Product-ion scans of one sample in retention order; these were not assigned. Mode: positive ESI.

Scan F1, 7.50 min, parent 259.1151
"Peak m/z","Rel. Int."
"259.1122","999"
"242.1061","101"
"135.0881","69"
"257.2466","67"
"111.1061","48"
"242.1563","46"
"173.0723","44"
"143.0839","40"

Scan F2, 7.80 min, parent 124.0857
"Peak m/z","Rel. Int."
"124.0853","999"
"123.0912","110"
"123.9635","52"
"124.0356","27"
"122.9713","24"

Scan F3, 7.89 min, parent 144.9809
"Peak m/z","Rel. Int."
"121.9652","999"
"144.9806","281"
"131.9599","112"
"128.0671","31"

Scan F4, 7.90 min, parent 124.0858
"Peak m/z","Rel. Int."
"124.0868","999"
"123.9625","175"
"123.0907","133"
"124.4427","40"
"123.6913","36"

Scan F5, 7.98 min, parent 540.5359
"Peak m/z","Rel. Int."
"540.5358","999"
"282.2778","831"
"256.2637","337"
"299.3042","277"
"311.2949","258"
"284.2921","231"
"537.5385","198"
"283.2790","187"
"312.2999","118"
"281.2948","100"

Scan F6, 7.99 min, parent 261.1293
"Peak m/z","Rel. Int."
"261.1285","999"
"259.1133","184"
"145.1075","78"
"245.1501","75"
"130.0505","60"
"202.1124","58"
"236.8807","53"
"243.2054","53"

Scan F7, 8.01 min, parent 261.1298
"Peak m/z","Rel. Int."
"261.1308","999"
"171.0099","100"
"144.0738","89"
"238.8851","89"
"201.8622","47"

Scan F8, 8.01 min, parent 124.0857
"Peak m/z","Rel. Int."
"124.0872","999"
"83.0576","16"

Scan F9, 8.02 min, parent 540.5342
"Peak m/z","Rel. Int."
"540.5316","999"
"282.2778","566"
"256.2644","375"
"299.3029","215"
"311.2935","195"
"538.5378","153"
"537.5334","146"
"283.2737","135"
"281.2930","102"
"284.2919","91"

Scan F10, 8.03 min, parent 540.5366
"Peak m/z","Rel. Int."
"540.5352","999"
"282.2797","577"
"311.2939","360"
"283.2787","302"
"537.5381","217"
"299.3052","215"
"256.2671","159"
"281.2957","137"
"538.5417","123"
"284.2956","114"

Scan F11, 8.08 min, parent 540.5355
"Peak m/z","Rel. Int."
"540.5329","999"
"282.2802","606"
"311.2944","351"
"283.2762","337"
"299.3057","260"
"256.2617","208"
"537.5328","203"
"284.2928","151"
"312.2975","123"
"538.5355","115"

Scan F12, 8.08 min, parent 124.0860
"Peak m/z","Rel. Int."
"124.0857","999"
"119.9727","28"

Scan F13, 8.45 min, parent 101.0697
"Peak m/z","Rel. Int."
"101.0701","999"
"100.1091","311"

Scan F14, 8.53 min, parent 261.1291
"Peak m/z","Rel. Int."
"261.1302","999"
"259.1145","127"

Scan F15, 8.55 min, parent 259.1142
"Peak m/z","Rel. Int."
"259.1150","999"
"257.2666","158"
"186.0277","56"
"149.0950","41"
"257.0936","40"
"113.9652","38"
"244.0854","38"
"205.2597","36"
"240.1867","34"
"257.2072","31"

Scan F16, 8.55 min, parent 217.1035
"Peak m/z","Rel. Int."
"217.1003","999"
"144.0607","93"
"149.0800","90"
"175.1197","90"
"202.0380","90"
"159.0852","79"
"174.0935","68"
"156.1722","62"

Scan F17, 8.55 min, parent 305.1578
"Peak m/z","Rel. Int."
"305.1570","999"
"303.1438","506"
"303.2315","187"
"231.1008","101"
"155.0234","82"
"173.1298","75"
"109.0841","66"
"158.1031","62"
"183.0659","62"
"91.0531","58"

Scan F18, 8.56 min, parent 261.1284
"Peak m/z","Rel. Int."
"261.1300","999"
"207.1410","56"
"101.0680","42"
"259.1108","38"
"145.0987","36"
"243.0811","29"

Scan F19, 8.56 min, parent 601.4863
"Peak m/z","Rel. Int."
"601.4875","999"
"213.0059","404"
"228.9995","322"
"198.9914","235"
"197.0117","196"
"247.0128","168"
"232.9970","168"
"98.9839","140"
"214.9881","118"
"231.0099","115"

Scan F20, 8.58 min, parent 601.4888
"Peak m/z","Rel. Int."
"601.4855","999"
"229.0014","307"
"213.0053","300"
"214.9846","236"
"247.0122","214"
"197.0116","206"
"199.9865","181"
"98.9828","141"
"231.0179","136"
"198.9899","111"

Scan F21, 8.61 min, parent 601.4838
"Peak m/z","Rel. Int."
"601.4871","999"
"197.0109","352"
"229.0004","307"
"213.0050","289"
"214.9850","208"
"194.9961","140"
"232.9960","137"
"98.9812","130"
"247.0107","126"
"198.9916","112"

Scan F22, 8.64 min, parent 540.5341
"Peak m/z","Rel. Int."
"282.2794","999"
"540.5357","873"
"299.3057","411"
"537.5336","318"
"311.2925","282"
"256.2622","276"
"538.5380","230"
"283.2827","227"
"281.2953","202"
"300.3080","100"

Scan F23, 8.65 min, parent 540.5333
"Peak m/z","Rel. Int."
"540.5338","999"
"282.2775","959"
"299.3044","462"
"537.5371","339"
"311.2910","252"
"283.2773","227"
"281.2924","216"
"538.5359","179"
"300.3047","148"
"256.2624","147"

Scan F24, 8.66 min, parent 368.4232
"Peak m/z","Rel. Int."
"368.4240","999"
"135.1131","48"
"230.0892","47"
"233.9969","39"
"117.0911","38"
"303.0250","38"
"366.8991","36"
"128.0468","35"
"144.9992","35"
"150.1312","33"

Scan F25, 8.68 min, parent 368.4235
"Peak m/z","Rel. Int."
"368.4233","999"
"331.3327","51"
"298.3110","48"
"366.3661","47"
"324.3337","40"
"138.1401","36"
"85.0999","35"
"307.1458","35"
"83.0844","33"
"197.0577","33"

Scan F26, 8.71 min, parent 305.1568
"Peak m/z","Rel. Int."
"305.1574","999"
"303.1389","305"
"150.9522","125"
"113.0576","119"
"151.0934","108"
"95.0846","91"
"189.9947","81"
"275.1127","61"

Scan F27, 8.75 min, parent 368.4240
"Peak m/z","Rel. Int."
"368.4270","999"
"81.0681","60"
"366.3746","49"
"117.0879","37"
"183.1304","36"
"123.1155","34"
"177.1099","34"
"198.1831","34"
"288.2766","32"
"228.1284","28"

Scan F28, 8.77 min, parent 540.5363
"Peak m/z","Rel. Int."
"282.2798","999"
"540.5391","543"
"283.2799","396"
"537.5386","287"
"299.3047","274"
"281.2935","228"
"256.2588","190"
"538.5286","172"
"311.2911","158"
"300.3063","118"

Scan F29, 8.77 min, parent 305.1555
"Peak m/z","Rel. Int."
"305.1547","999"
"303.1419","320"
"303.1083","218"
"224.1074","113"
"194.1945","99"
"201.1631","99"
"90.9767","82"
"303.1840","76"

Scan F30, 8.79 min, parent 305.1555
"Peak m/z","Rel. Int."
"305.1572","999"
"303.1402","280"
"286.1191","77"
"303.3153","71"
"80.9496","66"
"119.0833","66"
"199.2051","64"
"235.0897","58"
"289.1305","58"
"240.8798","46"

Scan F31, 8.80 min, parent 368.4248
"Peak m/z","Rel. Int."
"368.4236","999"
"366.2762","54"
"147.1189","36"
"366.3594","35"
"334.3022","34"
"282.2800","33"
"116.1089","31"
"198.1779","30"
"210.9926","28"
"289.1896","28"

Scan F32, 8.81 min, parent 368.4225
"Peak m/z","Rel. Int."
"368.4212","999"
"121.1012","66"
"211.2114","56"
"141.0491","49"
"101.0585","47"
"97.0968","46"
"161.1369","44"
"113.1350","43"
"95.0863","39"
"366.3664","39"

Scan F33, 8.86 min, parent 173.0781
"Peak m/z","Rel. Int."
"173.0778","999"
"95.0154","157"
"126.0906","157"
"167.9730","145"
"83.0590","141"
"144.1364","98"
"147.9330","51"

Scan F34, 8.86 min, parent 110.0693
"Peak m/z","Rel. Int."
"109.0733","999"
"110.0693","699"

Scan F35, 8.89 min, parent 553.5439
"Peak m/z","Rel. Int."
"553.5439","999"
"551.6296","199"
"160.0984","133"
"550.6288","112"
"173.1084","60"
"313.2664","58"
"187.1215","45"
"551.5497","44"
"161.1008","40"
"551.3553","39"

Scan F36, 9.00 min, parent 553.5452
"Peak m/z","Rel. Int."
"553.5434","999"
"550.6242","237"
"173.1088","102"
"551.6266","70"
"160.0995","41"
"551.5247","36"
"550.5635","35"
"284.2903","30"
"174.1082","26"
"551.3510","26"

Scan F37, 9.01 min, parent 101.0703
"Peak m/z","Rel. Int."
"101.0694","999"
"100.0761","302"
"101.1071","89"
"99.8825","71"

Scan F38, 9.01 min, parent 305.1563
"Peak m/z","Rel. Int."
"305.1560","999"
"303.1396","541"
"83.0835","104"
"264.1197","99"
"243.1342","84"
"176.1430","79"
"149.0209","71"
"138.0627","64"
"303.1902","58"
"125.0663","48"

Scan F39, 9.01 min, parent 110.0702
"Peak m/z","Rel. Int."
"110.0722","999"
"109.0758","509"
"109.0569","145"
"110.1324","53"

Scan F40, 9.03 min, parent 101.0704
"Peak m/z","Rel. Int."
"101.0692","999"
"100.0750","158"
"100.6012","119"
"101.1101","100"
"100.3850","42"

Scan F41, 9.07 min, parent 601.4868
"Peak m/z","Rel. Int."
"98.9832","999"
"601.4863","662"
"213.0066","217"
"197.0107","167"
"229.0028","164"
"116.9926","141"
"198.9899","129"
"214.9852","110"
"179.0028","97"
"247.0137","92"

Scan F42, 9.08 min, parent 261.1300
"Peak m/z","Rel. Int."
"261.1296","999"
"177.1117","90"
"167.0369","87"
"232.0807","79"
"174.1100","63"
"207.1350","57"

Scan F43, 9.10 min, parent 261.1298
"Peak m/z","Rel. Int."
"261.1286","999"
"259.1095","92"
"122.0943","55"
"111.0763","34"
"198.1840","28"
"186.1000","21"

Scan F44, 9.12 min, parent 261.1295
"Peak m/z","Rel. Int."
"261.1293","999"
"259.1120","123"
"182.0619","87"
"151.9496","85"
"87.0433","76"
"214.1643","56"
"259.2130","27"

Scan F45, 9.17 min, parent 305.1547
"Peak m/z","Rel. Int."
"305.1562","999"
"303.1407","370"
"113.0590","77"
"303.1829","58"
"303.3157","58"
"303.0967","34"

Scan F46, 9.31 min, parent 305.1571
"Peak m/z","Rel. Int."
"305.1581","999"
"303.1389","380"
"107.0693","88"
"245.1095","86"
"106.0878","81"
"117.0725","76"
"268.0943","74"
"302.7130","69"
"303.3100","67"
"164.9194","60"

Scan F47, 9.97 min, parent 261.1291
"Peak m/z","Rel. Int."
"261.1284","999"
"205.1092","113"
"259.1516","102"
"219.1109","58"
"207.1691","33"

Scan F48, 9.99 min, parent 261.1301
"Peak m/z","Rel. Int."
"261.1332","999"
"259.2481","83"
"259.1162","59"
"119.0476","26"

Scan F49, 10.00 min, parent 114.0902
"Peak m/z","Rel. Int."
"114.0901","999"
"102.0075","230"
"103.0079","87"
"86.0588","52"

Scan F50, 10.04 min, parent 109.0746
"Peak m/z","Rel. Int."
"109.0735","999"
"87.0063","227"
"78.0000","181"
"94.0125","181"
"96.0094","169"
"97.0174","114"
"98.0151","109"
"85.0049","106"
"107.0190","77"

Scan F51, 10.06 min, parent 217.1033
"Peak m/z","Rel. Int."
"217.1053","999"
"117.0725","131"
"144.9758","102"
"175.1379","95"
"171.1095","81"
"80.9462","46"

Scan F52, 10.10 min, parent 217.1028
"Peak m/z","Rel. Int."
"217.1020","999"
"143.1346","190"
"109.0724","134"
"189.1141","95"
"157.0239","92"
"83.0589","88"
"192.9125","79"
"87.0423","69"
"102.0527","59"

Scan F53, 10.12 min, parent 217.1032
"Peak m/z","Rel. Int."
"217.1050","999"
"90.9721","141"
"85.0270","114"
"120.0596","94"
"201.1142","82"
"80.9472","76"
"132.0722","70"
"188.0851","67"

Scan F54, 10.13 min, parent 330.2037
"Peak m/z","Rel. Int."
"207.1242","999"
"165.1124","409"
"124.0876","400"
"330.2070","94"
"166.1021","85"
"208.1311","83"
"230.1394","69"
"308.8989","64"
"83.0594","62"
"237.9382","61"

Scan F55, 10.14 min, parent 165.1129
"Peak m/z","Rel. Int."
"165.1091","999"
"124.0880","893"
"107.0601","253"
"110.0786","175"
"124.9896","151"
"83.0578","139"
"105.9489","102"
"148.0791","94"

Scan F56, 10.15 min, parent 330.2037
"Peak m/z","Rel. Int."
"207.1224","999"
"124.0860","638"
"165.1121","442"
"308.8994","140"
"208.1309","116"
"148.0873","115"
"125.0845","111"
"214.8747","61"
"166.0963","53"
"190.0967","52"

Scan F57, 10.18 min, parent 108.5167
"Peak m/z","Rel. Int."
"97.0094","999"
"106.0140","353"
"98.0118","316"
"100.0101","178"
"98.9504","155"
"95.0301","123"
"107.0105","112"
"88.0227","86"

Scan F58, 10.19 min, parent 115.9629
"Peak m/z","Rel. Int."
"115.9632","999"
"92.9472","599"
"74.9364","492"
"110.9585","219"
"102.9425","119"
"91.9935","36"
"111.9666","30"
"105.0194","28"
"91.9483","27"
"92.9997","24"

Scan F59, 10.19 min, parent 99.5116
"Peak m/z","Rel. Int."
"97.0089","999"
"88.0048","174"
"98.0065","134"
"74.9369","46"

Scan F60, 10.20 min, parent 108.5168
"Peak m/z","Rel. Int."
"106.0146","999"
"97.0088","609"
"98.0097","584"
"107.0159","277"
"88.0030","161"
"96.0113","119"
"98.9488","101"
"97.9467","84"
"86.0059","70"
"79.0517","62"

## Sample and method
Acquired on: maXis
Study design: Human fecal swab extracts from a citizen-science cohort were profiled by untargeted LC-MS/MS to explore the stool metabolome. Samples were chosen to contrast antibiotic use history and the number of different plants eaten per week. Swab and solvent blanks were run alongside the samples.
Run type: blank
Data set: AMG 500 09202016
